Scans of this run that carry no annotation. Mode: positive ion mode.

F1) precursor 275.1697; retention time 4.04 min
over 25%: 128.9530, 140.1440, 176.7851, 129.0260, 224.2039, 218.9114, 218.9222

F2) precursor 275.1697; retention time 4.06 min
over 25%: 58.9943, 257.1300 | up to 25%: 258.1293, 140.1848, 240.1950, 216.1164, 215.2153, 239.2256, 219.1095, 138.0781

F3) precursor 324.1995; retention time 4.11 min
over 25%: 140.1421, 194.1542, 132.9444, 188.1371, 187.9762, 196.7980, 111.9836, 151.8967

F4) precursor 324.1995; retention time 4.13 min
over 25%: 306.1881, 307.1514, 240.1565, 193.1396, 267.1019, 264.9999, 251.1766, 289.1174 | up to 25%: 140.1564, 266.2219

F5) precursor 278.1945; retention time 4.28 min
over 25%: 260.2040, 215.1057, 261.2105, 221.1242 | up to 25%: 243.2201, 177.1685, 204.1367, 220.1441, 181.1146, 237.1218

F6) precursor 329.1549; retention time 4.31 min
over 25%: 255.1140, 197.0609, 136.9938 | up to 25%: 183.0417, 195.0737, 181.0706, 122.9883, 269.1774, 239.1421, 252.9938

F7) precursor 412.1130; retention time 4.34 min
over 25%: 194.0278, 359.1001 | up to 25%: 236.1503, 243.0980, 285.1647, 313.1908, 140.9464, 395.3058, 341.1720, 377.2127

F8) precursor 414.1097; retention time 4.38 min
over 25%: 193.9716, 397.3193, 329.2723, 396.4162, 361.1763, 245.1390 | up to 25%: 395.4756, 343.1488, 281.1697, 253.2201

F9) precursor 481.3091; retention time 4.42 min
over 25%: 405.2964, 423.3372, 463.2522, 369.1908, 387.1713, 464.2134 | up to 25%: 181.0980, 215.0352, 295.1039, 156.9827

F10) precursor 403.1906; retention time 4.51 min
over 25%: 403.1960, 255.1194, 197.0776, 329.1559, 123.0411, 137.0568, 195.0984, 181.0827, 183.0621 | up to 25%: 271.1139

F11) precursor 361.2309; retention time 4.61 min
over 25%: 343.3121, 255.1716, 269.2186, 287.2042, 211.1498, 329.3449, 271.2095, 344.2686, 213.0459, 303.1092

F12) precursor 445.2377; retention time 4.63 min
over 25%: 371.2076, 195.0325, 253.1005, 311.1588, 429.0088, 385.2867, 313.1772, 181.0725 | up to 25%: 239.1224, 137.0155

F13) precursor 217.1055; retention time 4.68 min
over 25%: 173.0193, 199.0830, 155.0447 | up to 25%: 142.1469, 129.0326, 175.1367, 189.0988, 111.0299, 161.0408, 157.0721

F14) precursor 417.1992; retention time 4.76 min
over 25%: 123.0412, 255.1192, 329.1557, 211.0931, 195.0979, 181.0827, 197.0786, 269.1353, 137.0559, 343.1761

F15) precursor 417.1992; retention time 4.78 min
over 25%: 329.2139, 255.1355, 399.2731, 195.1146, 211.0721 | up to 25%: 197.0766, 122.9487, 343.2701, 285.3414, 269.2374

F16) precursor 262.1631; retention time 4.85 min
over 25%: 149.0594, 234.1560, 150.0632, 131.9965, 183.1942, 152.0571, 180.8254, 107.9672, 215.8826

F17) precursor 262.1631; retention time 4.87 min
over 25%: 227.2087, 245.1052, 244.1552, 127.0672, 217.0931, 112.9606 | up to 25%: 185.2242, 199.0879, 234.1840, 97.0745

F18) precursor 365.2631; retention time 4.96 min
over 25%: 320.1956 | up to 25%: 307.1507, 277.1754, 347.1802, 292.2003, 277.1402, 193.0849, 147.8263, 283.8107, 115.1289

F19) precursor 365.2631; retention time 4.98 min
over 25%: 320.1514 | up to 25%: 347.1863, 307.1465, 305.0582, 98.9886, 193.0512, 329.2357, 321.2312, 293.2098, 267.3135

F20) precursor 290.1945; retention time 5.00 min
over 25%: 128.9531, 169.0858 | up to 25%: 250.8111, 228.1819

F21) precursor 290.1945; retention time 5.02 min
over 25%: 273.1557, 171.0328, 272.0958 | up to 25%: 233.1198, 245.1404, 249.2187, 255.2223, 226.8718, 169.0525, 99.0627

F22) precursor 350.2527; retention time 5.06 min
over 25%: 292.1778, 333.2843, 332.1964 | up to 25%: 318.0508, 290.0397, 293.2056, 308.1486, 127.0500, 266.1398, 193.1852

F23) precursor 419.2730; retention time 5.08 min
over 25%: 275.1983, 292.2397, 401.3490, 320.2799, 363.2335, 255.0712, 313.1835, 253.0563, 287.1958, 402.3580

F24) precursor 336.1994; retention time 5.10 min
over 25%: 318.2179, 319.1583, 304.2263, 278.2076, 273.1938, 123.0273 | up to 25%: 292.1476, 277.1216, 250.9807, 279.1945

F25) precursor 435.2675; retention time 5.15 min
over 25%: 417.2675, 418.3221, 351.1000, 389.2146, 322.9001, 377.1300, 292.2370, 426.7538, 334.3215, 404.3060

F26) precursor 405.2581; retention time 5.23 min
over 25%: 360.1354, 304.1438, 387.1764, 388.1703, 347.0890 | up to 25%: 342.1969, 359.3442, 345.2338, 329.1572, 331.2349

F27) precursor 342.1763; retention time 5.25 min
over 25%: 324.2505, 325.3495, 297.3032, 283.1529 | up to 25%: 299.9388, 225.1984, 269.0413, 193.1387, 307.3159, 253.2116

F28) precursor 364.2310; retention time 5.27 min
over 25%: 346.2587, 292.2459, 364.2363, 307.1460, 347.1747 | up to 25%: 306.2346, 265.1512, 319.2427, 113.0201, 304.0852

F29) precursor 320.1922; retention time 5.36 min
over 25%: 303.2032, 302.2002, 285.1085 | up to 25%: 244.8650, 237.1663, 227.0560, 246.0905, 185.1257, 99.0083, 267.1430

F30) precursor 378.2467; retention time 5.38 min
over 25%: 360.3156, 292.1771, 361.2209 | up to 25%: 123.0165, 343.1761, 96.9813, 319.3322, 336.1592, 332.2804, 109.0602

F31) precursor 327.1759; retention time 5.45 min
over 25%: 250.9526, 309.1725, 195.1071, 253.1078, 267.1625, 239.0880 | up to 25%: 235.1429, 181.0592, 122.9544, 177.1240

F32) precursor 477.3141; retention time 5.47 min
over 25%: 460.1455, 378.2120, 459.2568, 419.3015, 365.3123, 416.9709, 345.2152, 401.3800, 468.7591, 383.1964

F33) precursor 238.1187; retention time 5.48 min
over 25%: 156.1377, 238.1195 | up to 25%: 180.0778, 98.0958, 138.1273

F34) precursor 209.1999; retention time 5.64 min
over 25%: 191.0801, 148.9945, 123.0162 | up to 25%: 135.0132, 163.1084, 151.1231, 153.1192, 113.0027, 166.9958, 173.1317

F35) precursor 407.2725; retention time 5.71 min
over 25%: 344.1968, 323.1783, 349.1985, 372.2265, 305.1702, 261.0870, 292.2014, 401.9283, 122.9955, 266.9474

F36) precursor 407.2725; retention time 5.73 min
over 25%: 389.2469, 390.2051, 305.2704, 292.2137, 362.2573, 347.2711, 304.2415, 349.1978, 372.2406 | up to 25%: 320.2023

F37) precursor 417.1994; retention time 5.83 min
over 25%: 399.3492, 371.2968, 343.0789, 400.2853, 269.2354, 314.2861 | up to 25%: 329.2806, 253.1590, 357.3286, 372.3325

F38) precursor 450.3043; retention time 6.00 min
over 25%: 392.2990 | up to 25%: 432.3318, 433.1786, 391.2947, 374.1139, 414.4618, 390.2838, 292.2453, 364.7929, 393.1242

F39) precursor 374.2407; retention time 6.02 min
over 25%: 291.2093, 356.3331, 357.1729 | up to 25%: 290.1927, 339.2403, 289.1156, 300.2197, 311.2518, 292.2349, 314.1684

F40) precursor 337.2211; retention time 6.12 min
over 25%: 319.2942, 277.2464, 279.2281, 263.2241 | up to 25%: 320.2571, 291.3373, 301.2288, 253.1450, 221.1534, 179.1543

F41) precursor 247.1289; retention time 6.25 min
over 25%: 219.1208, 229.1008, 201.0925, 148.9856 | up to 25%: 205.1059, 187.1481, 173.1333, 189.0698, 134.9933, 125.0622

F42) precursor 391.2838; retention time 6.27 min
over 25%: 373.3118, 289.2156 | up to 25%: 307.2512, 148.9555, 279.2271, 374.2892, 113.0345, 167.0182, 261.1186, 333.3503

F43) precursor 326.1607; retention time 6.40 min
over 25%: 308.2370, 243.0443, 219.0736, 309.1951, 298.3007 | up to 25%: 266.1524, 267.1662, 281.2546, 291.2520, 280.2018

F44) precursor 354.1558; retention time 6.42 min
over 25%: 102.9993, 336.1982, 175.0389, 337.1996 | up to 25%: 298.1851, 270.1546, 318.2969, 280.2024, 294.1339, 296.1732

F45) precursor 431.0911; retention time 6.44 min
over 25%: 383.2056, 384.2266, 321.0175, 413.2677, 274.0545, 318.8829, 371.1497, 412.3943, 311.1785, 385.2701

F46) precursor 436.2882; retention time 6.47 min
over 25%: 418.3227, 373.2665, 419.3646, 392.3260 | up to 25%: 378.3424, 391.3767, 372.2907, 379.3918, 351.1398, 142.0435

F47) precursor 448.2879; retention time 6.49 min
over 25%: 431.2701, 430.3880, 390.3417, 349.2660, 337.0661 | up to 25%: 290.1706, 393.2090, 432.2206, 362.9550, 413.3359

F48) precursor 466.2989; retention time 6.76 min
over 25%: 408.2491, 140.1433 | up to 25%: 361.2354, 300.8730, 128.9528, 183.9527, 444.9038, 414.3257, 120.9911, 199.1532

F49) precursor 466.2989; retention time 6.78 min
over 25%: 448.3166, 419.3482, 408.2895 | up to 25%: 449.2746, 447.5274, 407.6758, 431.2822, 390.2653, 409.3436, 406.2051

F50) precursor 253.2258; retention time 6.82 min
over 25%: 235.0976 | up to 25%: 217.1202, 225.1877, 195.0666, 193.0446, 123.0046, 149.0211, 236.0892, 211.1560, 219.1553

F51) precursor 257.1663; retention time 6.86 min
over 25%: 239.2042, 197.1305, 240.2780, 215.1248 | up to 25%: 211.1256, 175.0959, 221.2219, 169.1506, 139.0530, 199.2052

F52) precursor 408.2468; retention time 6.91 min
over 25%: 391.3092, 292.2290, 390.2619, 373.3191 | up to 25%: 332.3348, 308.2645, 360.3620, 363.3890, 349.2727, 400.0822

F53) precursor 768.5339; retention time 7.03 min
over 25%: 393.3896, 670.5243, 465.3383, 485.2480, 750.4365, 751.5613, 627.6893 | up to 25%: 563.3026, 683.5706, 709.0489

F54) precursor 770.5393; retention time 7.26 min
over 25%: 770.5496, 394.2010 | up to 25%: 395.2091, 753.4946, 752.4065, 689.7138, 487.2806, 486.4469, 735.0421, 563.5950

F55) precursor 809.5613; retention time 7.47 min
over 25%: 434.2361, 723.7088, 624.5629, 791.8268, 625.5489 | up to 25%: 712.6670, 433.2905, 603.6260, 725.0302, 207.9356

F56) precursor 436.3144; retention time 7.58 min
over 25%: 377.3961, 378.3199, 376.3030 | up to 25%: 418.2586, 419.2127, 352.3069, 322.9443, 379.3079, 390.3864, 334.2418

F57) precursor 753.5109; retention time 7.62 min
over 25%: 377.2609, 378.2641, 376.2577 | up to 25%: 228.8982, 652.9370, 470.8939, 389.4311, 241.8727, 333.9415, 525.1917

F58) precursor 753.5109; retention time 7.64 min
over 25%: 377.2445, 376.2165, 378.2398

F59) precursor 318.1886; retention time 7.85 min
over 25%: 301.2234, 112.9725, 300.1782 | up to 25%: 258.0718, 272.0909, 190.9645, 199.1014, 196.0874, 168.0865, 260.1700

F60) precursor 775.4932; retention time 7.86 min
over 25%: 399.2427, 400.2455, 398.2398 | up to 25%: 184.0723

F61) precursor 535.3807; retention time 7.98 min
over 25%: 142.1221, 160.1326 | up to 25%: 376.2581

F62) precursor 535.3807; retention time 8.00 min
over 25%: 517.3912, 376.2935 | up to 25%: 160.0460, 142.0374, 519.2230, 518.3012, 515.8793

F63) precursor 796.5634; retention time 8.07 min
over 25%: 398.3076, 752.9453, 399.3041, 361.3390, 611.6414, 778.4548, 779.3217, 493.3356, 766.1200, 436.3121

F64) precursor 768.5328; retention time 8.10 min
over 25%: 393.3110, 751.4172, 376.3457 | up to 25%: 485.2985, 627.8350, 284.8376, 465.2987, 733.6182, 683.7577, 452.4535

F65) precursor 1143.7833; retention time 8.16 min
over 25%: 1101.1260, 1056.4011, 860.5376, 1112.6349, 1103.9623, 517.0122, 1113.7693, 1059.5343, 1044.1821, 1014.6237

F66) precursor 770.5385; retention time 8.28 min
over 25%: 753.3403, 395.3777, 752.3311, 394.2925, 465.4178, 727.1278, 466.2049, 487.3068, 672.5042, 711.2235

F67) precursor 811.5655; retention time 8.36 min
over 25%: 207.9976, 714.5609 | up to 25%: 605.5490, 627.5314, 120.9660, 604.5391, 626.5142, 110.0213, 200.7622, 269.7835

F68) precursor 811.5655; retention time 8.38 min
over 25%: 725.5468, 207.9756, 605.5814, 714.6460, 627.5989, 626.6315 | up to 25%: 724.6283, 604.6983, 645.6698, 713.5392

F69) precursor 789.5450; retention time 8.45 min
over 25%: 604.5361, 691.4626 | up to 25%: 184.0725, 414.2029, 603.5370, 505.1589, 162.8606, 543.2545, 359.8350, 579.5101

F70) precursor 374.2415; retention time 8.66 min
over 25%: 374.2418 | up to 25%: 373.2588, 374.3411, 373.2049, 373.3252

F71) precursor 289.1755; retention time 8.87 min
over 25%: 271.1454, 106.0101 | up to 25%: 261.2017, 227.1948, 88.1201, 149.0785, 231.1888, 229.1419, 243.0903, 107.1229

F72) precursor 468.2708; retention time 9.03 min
over 25%: 451.3550, 450.2254, 459.7028, 410.3603, 365.4151, 409.2265, 432.4490 | up to 25%: 171.1422, 433.4034, 397.3768

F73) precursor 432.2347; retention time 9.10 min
over 25%: 415.2783 | up to 25%: 320.9680, 322.9850, 414.4132, 372.1366, 374.3558, 424.0135, 346.9276, 416.3825, 330.1992

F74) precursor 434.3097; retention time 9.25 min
over 25%: 376.2583, 416.2868, 350.2411, 434.3037 | up to 25%: 128.9527, 224.0175, 111.8567, 98.9841, 400.7097, 272.7679

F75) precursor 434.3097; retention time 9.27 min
over 25%: 416.2729, 376.2516, 417.2361, 320.9824 | up to 25%: 322.9117, 375.2560, 425.5220, 374.3669, 306.2487, 390.6834

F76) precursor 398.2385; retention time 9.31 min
over 25%: 380.1194, 381.1850, 353.2462, 338.2636 | up to 25%: 352.1878, 209.1463, 324.1705, 366.1433, 354.1399, 311.3572

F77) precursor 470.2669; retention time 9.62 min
over 25%: 453.3199, 452.3550 | up to 25%: 451.6668, 385.2522, 411.1702, 219.1181, 407.2368, 412.3368, 389.0461, 435.3116

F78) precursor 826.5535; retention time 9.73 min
over 25%: 627.5963 | up to 25%: 725.5234, 641.6194, 221.9547, 728.7999, 739.5690, 605.6555, 341.4168, 808.6178, 520.1846

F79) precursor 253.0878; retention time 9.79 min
over 25%: 235.1174, 197.0529 | up to 25%: 211.0270, 193.0836, 217.1786, 194.9511, 225.1334, 236.1428, 137.0768, 207.0186

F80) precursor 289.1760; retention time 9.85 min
over 25%: 271.1784, 106.0256, 261.1335, 227.1884 | up to 25%: 148.9855, 167.0575, 233.1936, 243.2746, 228.2892, 245.1656

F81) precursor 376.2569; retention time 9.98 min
over 25%: 293.2023, 358.2858, 302.2171 | up to 25%: 292.2076, 209.1375, 359.3167, 291.1544, 275.1761

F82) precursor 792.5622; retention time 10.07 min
over 25%: 607.6604 | up to 25%: 606.6769, 605.6467, 775.6541, 593.6406, 705.6608, 608.7170

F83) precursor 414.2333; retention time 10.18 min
over 25%: 414.2314 | up to 25%: 396.3028, 397.2903, 354.2277, 329.0409, 357.2671, 406.0919, 301.1941, 358.2252, 327.0389

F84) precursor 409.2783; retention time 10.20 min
over 25%: 391.3057, 392.2765 | up to 25%: 351.1574, 139.9997, 349.2799, 373.3128, 255.2006, 308.0558, 374.3958, 366.0369

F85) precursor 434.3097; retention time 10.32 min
over 25%: 350.2974, 417.2456, 416.2908, 376.2742, 323.0219 | up to 25%: 332.2839, 402.2506, 392.2944, 324.9351, 374.2392

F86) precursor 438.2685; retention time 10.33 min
over 25%: 393.2561, 375.2467, 309.1993 | up to 25%: 308.1960, 291.1934, 210.1833, 438.2728, 211.1869, 128.9530, 227.2118

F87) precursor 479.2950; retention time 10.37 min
over 25%: 392.2622, 461.3191 | up to 25%: 434.3729, 421.1933, 402.3501, 419.2706, 462.3196, 405.3439, 443.3201, 435.3912

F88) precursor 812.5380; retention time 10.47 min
over 25%: 627.6368 | up to 25%: 207.9343, 725.6284, 605.6666, 714.6353, 726.7121, 715.6873, 794.7602, 645.6429, 628.5424

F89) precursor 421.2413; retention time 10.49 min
over 25%: 319.1351, 376.2560 | up to 25%: 337.1750, 375.2408, 403.2740, 320.1383, 404.3414, 235.1490

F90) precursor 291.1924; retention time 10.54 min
over 25%: 273.1877 | up to 25%: 190.1078, 207.0956, 151.0722, 235.2266, 169.0686, 123.1319, 217.1711, 231.2021, 255.2789

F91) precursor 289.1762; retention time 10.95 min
over 25%: 271.1249, 105.9849, 231.1473 | up to 25%: 227.2407, 167.0586, 243.1249, 261.1118, 233.1709, 87.9828, 228.2059

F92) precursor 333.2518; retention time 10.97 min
over 25%: 333.2519, 315.1978 | up to 25%: 287.1889, 211.0570, 277.1756, 275.1515, 273.2142, 316.1567, 259.1429, 301.2987

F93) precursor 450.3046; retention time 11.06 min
over 25%: 392.3035 | up to 25%: 432.4391, 433.2589, 365.1237, 406.8115, 391.2874, 431.7787, 413.6732, 393.0681, 405.6985

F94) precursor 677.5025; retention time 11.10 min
over 25%: 538.4389, 565.4626 | up to 25%: 474.4771, 572.5297, 643.5907, 645.6046, 630.7093, 556.5474, 426.3102, 473.4903

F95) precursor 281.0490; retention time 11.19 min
over 25%: 263.1766, 245.1849, 264.1771 | up to 25%: 246.1588, 123.0604, 262.2065, 223.0801, 221.1651, 207.1122, 149.1001

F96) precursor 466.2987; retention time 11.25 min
over 25%: 421.2022 | up to 25%: 319.1537, 448.3790, 449.2930, 337.3298, 422.3027, 406.3105, 447.7080, 408.0265, 380.9280

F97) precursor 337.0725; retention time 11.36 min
over 25%: 319.2120 | up to 25%: 277.0308, 259.1523, 309.2606, 291.1357, 301.1898, 149.0196, 263.2023, 231.0459, 295.1650

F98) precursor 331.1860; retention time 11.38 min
over 25%: 211.1591, 210.0304, 313.2802, 271.1952, 209.0920 | up to 25%: 253.0901, 275.1678, 149.0679, 289.1209, 295.2762

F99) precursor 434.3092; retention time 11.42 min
over 25%: 416.3033, 417.2839, 323.0226, 425.5221, 321.2037, 378.3599, 322.3612, 324.9073, 390.7527, 346.1978

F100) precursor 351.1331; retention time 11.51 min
over 25%: 333.3828 | up to 25%: 291.2264, 185.2112, 138.0376, 315.3488, 229.1845, 293.3616, 277.3007, 319.3364, 334.3106

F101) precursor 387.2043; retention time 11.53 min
over 25%: 369.2479, 331.2259 | up to 25%: 343.1270, 370.1815, 329.2421, 359.2300, 327.1584, 341.2599, 285.2358, 330.1925

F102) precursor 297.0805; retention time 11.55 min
over 25%: 279.1889, 281.0179 | up to 25%: 261.2101, 140.0031, 280.2301, 251.1780, 233.2240, 255.1352, 205.1284, 237.1816

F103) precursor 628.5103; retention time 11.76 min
over 25%: 516.4570, 489.4312 | up to 25%: 517.4481, 515.4588, 139.9986, 490.4356, 474.5045, 611.5023, 377.2870, 341.4005

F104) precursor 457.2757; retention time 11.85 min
over 25%: 399.3158, 439.1832, 397.2806, 440.1812 | up to 25%: 325.1746, 372.2209, 373.2739, 449.4314, 413.4649, 253.1687

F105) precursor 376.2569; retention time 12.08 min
over 25%: 293.1820, 358.2684, 292.2612, 302.2488 | up to 25%: 359.2738, 306.3099, 294.1684, 303.2845, 209.1094, 316.2838

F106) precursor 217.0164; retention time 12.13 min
over 25%: 95.0808, 157.0133, 155.0406, 199.1302, 173.0523, 175.9947, 175.0391, 135.0216 | up to 25%: 189.0783, 147.1771

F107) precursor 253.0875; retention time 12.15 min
over 25%: 235.1902, 211.0568 | up to 25%: 217.2513, 195.0725, 193.0300, 207.1963, 197.0728, 236.1237, 123.0638, 151.0825

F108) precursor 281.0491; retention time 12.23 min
over 25%: 263.2051, 245.2287, 264.2945 | up to 25%: 123.0681, 246.2650, 235.1809, 225.1266, 151.1458, 221.1043, 223.2297

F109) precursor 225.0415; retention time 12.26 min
over 25%: 208.9664, 207.1062, 179.1285 | up to 25%: 123.0252, 109.0406, 105.0362, 137.0472, 151.0261, 210.9826, 208.0220

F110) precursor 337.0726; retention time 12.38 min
over 25%: 319.2762 | up to 25%: 291.3000, 301.3155, 279.1827, 259.1972, 231.0799, 195.1279, 249.2176, 149.0640, 277.1937

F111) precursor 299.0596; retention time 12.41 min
over 25%: 199.0213, 281.1844, 283.0760, 135.0763, 177.0428, 239.2122, 271.2756 | up to 25%: 215.2114, 197.1655, 225.2001

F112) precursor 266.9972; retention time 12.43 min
over 25%: 249.1482, 231.1325, 211.1190, 209.1302 | up to 25%: 248.1888, 207.1046, 168.9941, 109.0272, 123.0385, 155.0437

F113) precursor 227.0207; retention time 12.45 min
over 25%: 191.1790, 95.0850, 109.1008, 209.1882, 151.1475, 121.1009, 97.1001, 128.9525, 111.1152, 167.1544

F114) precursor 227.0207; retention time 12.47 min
over 25%: 209.1157, 191.1219 | up to 25%: 181.1412, 167.1234, 125.0407, 169.0158, 111.0625, 170.9775, 185.1751, 127.0787

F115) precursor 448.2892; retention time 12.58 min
over 25%: 390.2377 | up to 25%: 364.2607, 430.4381, 290.1104, 431.3599, 432.1920, 388.2268, 392.2802, 141.0820, 308.3123

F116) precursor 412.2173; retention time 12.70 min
over 25%: 355.1485, 356.1565, 412.2186 | up to 25%: 313.1510, 369.2135, 257.0885, 328.1625, 298.0789, 128.9527, 271.0914

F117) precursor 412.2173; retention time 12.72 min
over 25%: 356.1485, 355.1496 | up to 25%: 369.2119, 313.1611, 395.3092, 357.1342, 394.2901, 377.2941, 367.3126, 326.9557

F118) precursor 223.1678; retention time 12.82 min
over 25%: 205.1396, 206.9906 | up to 25%: 149.1855, 165.1475, 139.0738, 153.1032, 109.1032, 187.1367, 147.1082, 195.1636

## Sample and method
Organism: Homo sapiens
MS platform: LTQ Orbitrap Velos
Study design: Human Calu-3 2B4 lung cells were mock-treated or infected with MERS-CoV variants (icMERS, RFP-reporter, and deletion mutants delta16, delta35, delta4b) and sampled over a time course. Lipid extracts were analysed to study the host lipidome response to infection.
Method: lipidomics, positive mode
Treatment: MERS-CoV expressing RFP infection
Time: 0 hours
Material: Calu-3 2B4 cells
Project: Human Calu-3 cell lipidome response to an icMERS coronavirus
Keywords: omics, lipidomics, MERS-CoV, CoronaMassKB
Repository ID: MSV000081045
